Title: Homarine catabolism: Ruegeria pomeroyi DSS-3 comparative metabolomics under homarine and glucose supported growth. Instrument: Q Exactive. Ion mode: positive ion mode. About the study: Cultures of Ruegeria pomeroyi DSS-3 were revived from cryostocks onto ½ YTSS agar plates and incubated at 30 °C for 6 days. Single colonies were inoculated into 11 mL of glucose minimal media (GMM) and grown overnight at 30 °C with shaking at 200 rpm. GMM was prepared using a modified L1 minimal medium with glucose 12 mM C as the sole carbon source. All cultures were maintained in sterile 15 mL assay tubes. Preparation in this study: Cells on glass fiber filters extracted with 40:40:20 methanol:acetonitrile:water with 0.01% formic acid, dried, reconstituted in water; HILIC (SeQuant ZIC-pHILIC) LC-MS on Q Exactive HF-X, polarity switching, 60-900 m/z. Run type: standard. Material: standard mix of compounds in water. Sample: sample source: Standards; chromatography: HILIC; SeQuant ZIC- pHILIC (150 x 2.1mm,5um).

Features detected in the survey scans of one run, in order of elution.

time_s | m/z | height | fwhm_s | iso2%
738 | 248.982 | 4.7e4 | 21 | -
738 | 132.040 | 1.9e4 | 23 | -
739 | 261.052 | 6.7e4 | 21 | -
739 | 171.005 | 3.4e4 | 18 | -
739 | 192.987 | 1.6e4 | 21 | -
739 | 214.969 | 3.8e4 | 23 | -
739 | 302.065 | 1.7e4 | 26 | -
740 | 98.072 | 1.7e5 | 4 | -
740 | 112.087 | 1.0e5 | 4 | -
740 | 103.087 | 9.5e4 | 4 | -
740 | 126.103 | 8.2e4 | 5 | -
740 | 140.082 | 7.9e4 | 4 | -
740 | 127.087 | 7.3e4 | 4 | -
740 | 109.076 | 7.1e4 | 4 | -
740 | 143.082 | 5.5e4 | 5 | -
740 | 114.066 | 5.2e4 | 4 | -
740 | 115.087 | 4.9e4 | 4 | -
740 | 156.991 | 4.8e4 | 4 | -
740 | 131.082 | 3.9e4 | 4 | -
740 | 154.097 | 3.9e4 | 6 | -
740 | 136.087 | 3.7e4 | 6 | -
740 | 152.082 | 3.3e4 | 4 | -
740 | 128.082 | 3.2e4 | 4 | -
740 | 150.103 | 3.0e4 | 6 | -
740 | 99.092 | 3.0e4 | 5 | -
740 | 113.108 | 2.8e4 | 11 | -
740 | 125.107 | 2.7e4 | 37 | -
740 | 141.066 | 2.6e4 | 8 | -
740 | 100.087 | 2.6e4 | 8 | -
740 | 157.097 | 2.0e4 | 27 | -
740 | 101.108 | 1.8e4 | 102 | -
740 | 139.087 | 1.8e4 | 13 | -
740 | 153.077 | 1.7e4 | 60 | -
740 | 149.082 | 1.5e4 | 8 | -
742 | 280.992 | 2.0e4 | 50 | -
743 | 230.042 | 1.8e4 | 28 | -
743 | 396.916 | 1.6e4 | 46 | -
743 | 294.972 | 2.2e4 | 45 | -
744 | 316.188 | 6.3e4 | 103 | -
744 | 400.887 | 1.5e4 | 68 | -
